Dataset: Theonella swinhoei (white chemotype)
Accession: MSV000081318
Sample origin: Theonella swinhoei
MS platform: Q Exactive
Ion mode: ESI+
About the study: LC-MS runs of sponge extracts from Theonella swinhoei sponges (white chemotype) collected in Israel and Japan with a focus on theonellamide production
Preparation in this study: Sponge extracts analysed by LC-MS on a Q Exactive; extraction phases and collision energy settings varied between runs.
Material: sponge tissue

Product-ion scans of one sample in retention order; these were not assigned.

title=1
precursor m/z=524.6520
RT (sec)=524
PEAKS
pic 124.0807 / 1174; pic 133.0859 / 10000; pic 134.0892 / 926; pic 144.0765 / 909; pic 146.0938 / 637; pic 166.0898 / 1379; pic 175.0962 / 701; pic 177.1120 / 4863;
pic 178.1153 / 689; pic 188.1027 / 1350; pic 199.1250 / 778; pic 221.1381 / 1558; pic 283.1742 / 1150; pic 437.2293 / 615

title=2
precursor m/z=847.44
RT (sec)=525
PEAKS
pic 209.0952 / 172; pic 284.1715 / 153; pic 406.1170 / 208; pic 546.2694 / 169; pic 597.3707 / 270; pic 685.3314 / 134; pic 803.4120 / 221; pic 816.4332 / 450;
pic 829.4304 / 210; pic 830.4427 / 361; pic 831.4460 / 2222; pic 839.8790 / 156; pic 845.4608 / 295; pic 847.4430 / 10000

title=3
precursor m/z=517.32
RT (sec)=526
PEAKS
pic 124.0803 / 1902; pic 131.0705 / 526; pic 133.0858 / 10000; pic 146.0934 / 558; pic 155.0989 / 2434; pic 177.1120 / 4807; pic 178.1161 / 474; pic 185.0987 / 435;
pic 199.1258 / 404; pic 221.1380 / 1648

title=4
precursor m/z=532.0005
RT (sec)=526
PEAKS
pic 124.0805 / 1704; pic 131.0701 / 486; pic 133.0858 / 10000; pic 134.0890 / 529; pic 146.0935 / 977; pic 155.0985 / 1637; pic 164.1044 / 406; pic 175.0965 / 490;
pic 177.1118 / 5332; pic 178.1155 / 483; pic 199.1251 / 481; pic 221.1384 / 1268; pic 283.1740 / 512; pic 473.2652 / 467

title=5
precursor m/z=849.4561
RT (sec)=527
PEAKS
pic 70.0658 / 407; pic 92.1066 / 864; pic 127.0972 / 417; pic 434.2379 / 1589; pic 530.2715 / 1105; pic 548.2809 / 466; pic 831.4442 / 10000; pic 832.4482 / 3530;
pic 849.4551 / 5176

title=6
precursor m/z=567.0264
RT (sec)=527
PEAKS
pic 117.0910 / 507; pic 124.0808 / 1580; pic 131.0702 / 889; pic 133.0859 / 10000; pic 134.0894 / 618; pic 146.0935 / 1091; pic 155.0988 / 1832; pic 164.1042 / 801;
pic 168.1067 / 570; pic 175.0967 / 699; pic 177.1120 / 6523; pic 199.1250 / 1586; pic 221.1382 / 2242; pic 283.1748 / 891

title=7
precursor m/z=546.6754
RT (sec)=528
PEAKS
pic 124.0806 / 1545; pic 131.0703 / 537; pic 133.0858 / 10000; pic 134.0895 / 406; pic 146.0935 / 1187; pic 155.0987 / 1139; pic 164.1044 / 468; pic 177.1120 / 5181;
pic 199.1254 / 1360; pic 221.1384 / 1071; pic 283.1750 / 615

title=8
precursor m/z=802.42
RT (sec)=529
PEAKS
pic 175.1190 / 649; pic 201.0979 / 3469; pic 516.2559 / 175; pic 530.2696 / 451; pic 548.2831 / 457; pic 603.3837 / 505; pic 742.3889 / 287; pic 767.3815 / 251;
pic 784.4062 / 286; pic 785.3967 / 721; pic 786.3959 / 210; pic 802.4197 / 10000

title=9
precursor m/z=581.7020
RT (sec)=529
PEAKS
pic 124.0806 / 1398; pic 131.0702 / 729; pic 133.0858 / 10000; pic 134.0890 / 611; pic 146.0936 / 878; pic 155.0989 / 1528; pic 164.1042 / 648; pic 168.1066 / 453;
pic 175.0961 / 660; pic 177.1119 / 5659; pic 199.1252 / 1494; pic 221.1381 / 2102; pic 243.1512 / 521; pic 283.1743 / 671

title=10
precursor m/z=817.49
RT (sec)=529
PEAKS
pic 201.0978 / 6395; pic 270.1555 / 2293; pic 434.2394 / 8958; pic 479.2599 / 3324; pic 503.2601 / 4205; pic 530.2718 / 10000; pic 531.2729 / 2659; pic 548.2826 / 7142;
pic 645.3355 / 4058; pic 673.3291 / 2661; pic 772.4082 / 4506; pic 799.4128 / 3784; pic 800.4073 / 9955; pic 801.4083 / 4511

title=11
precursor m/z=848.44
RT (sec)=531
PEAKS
pic 831.4460 / 10000; pic 848.4340 / 840

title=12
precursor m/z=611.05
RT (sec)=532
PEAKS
pic 131.0702 / 776; pic 133.0859 / 10000; pic 134.0891 / 616; pic 146.0937 / 738; pic 155.0988 / 1765; pic 164.1041 / 533; pic 175.0964 / 725; pic 177.1120 / 6460;
pic 178.1156 / 660; pic 199.1250 / 1704; pic 221.1381 / 2515; pic 283.1747 / 741

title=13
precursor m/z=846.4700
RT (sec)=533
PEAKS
pic 406.1183 / 298; pic 434.2408 / 450; pic 517.2785 / 213; pic 546.2685 / 261; pic 562.2977 / 310; pic 597.3719 / 335; pic 685.3286 / 208; pic 772.3984 / 215;
pic 800.4391 / 213; pic 803.4236 / 331; pic 828.4335 / 876; pic 829.4326 / 924; pic 830.4153 / 445; pic 846.4707 / 10000

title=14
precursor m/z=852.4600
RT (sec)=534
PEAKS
pic 224.1063 / 709; pic 242.1168 / 668; pic 816.4281 / 696; pic 832.4489 / 2433; pic 833.4515 / 10000; pic 834.4532 / 3184; pic 835.4573 / 680; pic 841.8889 / 597;
pic 842.3887 / 732; pic 842.8850 / 430; pic 850.4597 / 1722; pic 852.4650 / 2372

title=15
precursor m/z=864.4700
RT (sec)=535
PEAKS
pic 209.0959 / 640; pic 243.1698 / 573; pic 690.3583 / 1311; pic 831.4464 / 4735; pic 832.4487 / 2543; pic 833.4516 / 728; pic 845.4623 / 6491; pic 846.4713 / 4731;
pic 847.4543 / 3063; pic 848.3892 / 1304; pic 848.8932 / 1330; pic 849.3921 / 1089; pic 855.9061 / 451; pic 864.4789 / 10000

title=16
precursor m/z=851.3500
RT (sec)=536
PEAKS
pic 831.4465 / 3174; pic 832.4489 / 10000; pic 833.4515 / 3455; pic 834.4554 / 878; pic 841.8851 / 412; pic 849.4570 / 2549

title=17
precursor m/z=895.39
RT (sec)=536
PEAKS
pic 241.1903 / 1816; pic 300.1907 / 2115; pic 311.2072 / 1848; pic 312.2277 / 4890; pic 426.1020 / 2664; pic 438.3069 / 8823; pic 439.3096 / 1779; pic 440.3224 / 3564;
pic 466.3021 / 10000; pic 467.3051 / 2242; pic 484.3126 / 6792; pic 569.4043 / 1945; pic 597.3969 / 5566; pic 598.4014 / 1772

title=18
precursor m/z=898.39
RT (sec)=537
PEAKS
pic 240.1015 / 7300; pic 311.2076 / 3142; pic 312.2290 / 6118; pic 438.3065 / 9053; pic 439.3102 / 3247; pic 440.3209 / 3777; pic 466.3021 / 10000; pic 467.3051 / 4485;
pic 484.3129 / 7295; pic 485.3170 / 2913; pic 597.3966 / 4880; pic 598.3994 / 3091; pic 835.4334 / 5288; pic 836.4355 / 3665

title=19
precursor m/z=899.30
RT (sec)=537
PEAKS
pic 240.1015 / 10000; pic 312.2294 / 3652; pic 313.2289 / 2527; pic 438.3062 / 4656; pic 439.3118 / 4180; pic 466.3026 / 5542; pic 467.3048 / 4744; pic 484.3125 / 3638;
pic 485.3140 / 3367; pic 597.3981 / 2332; pic 598.3984 / 2957; pic 835.4254 / 2113; pic 836.4341 / 5620; pic 837.4384 / 2080

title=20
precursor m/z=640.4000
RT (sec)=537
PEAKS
pic 133.0858 / 10000; pic 146.0934 / 526; pic 155.0986 / 565; pic 177.1112 / 4946; pic 198.9240 / 521; pic 199.1251 / 574; pic 221.1392 / 1201; pic 239.1489 / 673;
pic 243.1507 / 617; pic 299.1081 / 1046; pic 313.2711 / 687; pic 410.3495 / 563; pic 421.9060 / 631; pic 603.6600 / 708

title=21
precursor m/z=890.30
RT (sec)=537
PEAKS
pic 166.0772 / 411; pic 181.1007 / 724; pic 197.0957 / 662; pic 209.0959 / 2198; pic 225.0908 / 2239; pic 240.1003 / 660; pic 853.4282 / 10000; pic 854.4296 / 4421;
pic 855.4345 / 1239

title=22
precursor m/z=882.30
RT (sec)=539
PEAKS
pic 165.0697 / 1146; pic 166.0774 / 1626; pic 181.1010 / 3467; pic 194.0729 / 729; pic 209.0958 / 10000; pic 210.0987 / 1302; pic 225.0907 / 1381; pic 226.1228 / 917;
pic 819.4062 / 957; pic 820.4027 / 1103; pic 865.4185 / 1967

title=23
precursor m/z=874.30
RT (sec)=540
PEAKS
pic 165.0696 / 1323; pic 166.0776 / 1827; pic 181.1010 / 3484; pic 182.1044 / 592; pic 191.0854 / 586; pic 194.0727 / 839; pic 209.0959 / 10000; pic 210.0991 / 1692;
pic 226.1218 / 968; pic 815.4088 / 435; pic 838.4138 / 790

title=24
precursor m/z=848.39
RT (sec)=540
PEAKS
pic 831.4460 / 10000; pic 848.3937 / 2043

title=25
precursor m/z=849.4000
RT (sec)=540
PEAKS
pic 814.4219 / 426; pic 831.4459 / 10000; pic 832.4486 / 4724

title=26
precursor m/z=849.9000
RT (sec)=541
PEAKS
pic 831.4457 / 10000; pic 832.4489 / 5732; pic 833.4523 / 728; pic 848.3954 / 848; pic 849.8926 / 653

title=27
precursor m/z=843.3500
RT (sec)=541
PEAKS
pic 120.0809 / 1125; pic 165.0696 / 472; pic 166.0773 / 1471; pic 181.1010 / 2915; pic 201.0983 / 1221; pic 209.0959 / 10000; pic 210.0994 / 1544; pic 226.1219 / 3196

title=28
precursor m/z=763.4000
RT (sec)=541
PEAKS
pic 183.1495 / 494; pic 202.1351 / 136; pic 211.1446 / 197; pic 296.1644 / 141; pic 323.1347 / 1281; pic 441.2724 / 892; pic 498.3081 / 144; pic 499.0384 / 157;
pic 597.3713 / 1074; pic 664.3297 / 690; pic 665.3301 / 204; pic 732.3441 / 1372; pic 746.3660 / 195; pic 763.3979 / 10000

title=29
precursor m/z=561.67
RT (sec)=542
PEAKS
pic 124.0805 / 1071; pic 131.0702 / 1066; pic 133.0858 / 10000; pic 146.0940 / 1027; pic 147.0648 / 959; pic 175.0956 / 1212; pic 177.1125 / 5840; pic 221.1384 / 1237;
pic 235.1167 / 1429; pic 263.1409 / 1471; pic 311.2582 / 1803; pic 437.9873 / 826; pic 469.2215 / 865; pic 517.7110 / 925

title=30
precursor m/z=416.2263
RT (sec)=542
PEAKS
pic 70.0658 / 10000; pic 256.1761 / 1674; pic 284.1707 / 954; pic 297.1554 / 1335; pic 341.1931 / 783; pic 353.1925 / 5151; pic 354.1953 / 1142; pic 373.7007 / 845;
pic 394.2076 / 5161; pic 395.2113 / 1464; pic 402.2292 / 3962; pic 402.7304 / 2126; pic 410.2504 / 2690; pic 416.2271 / 722
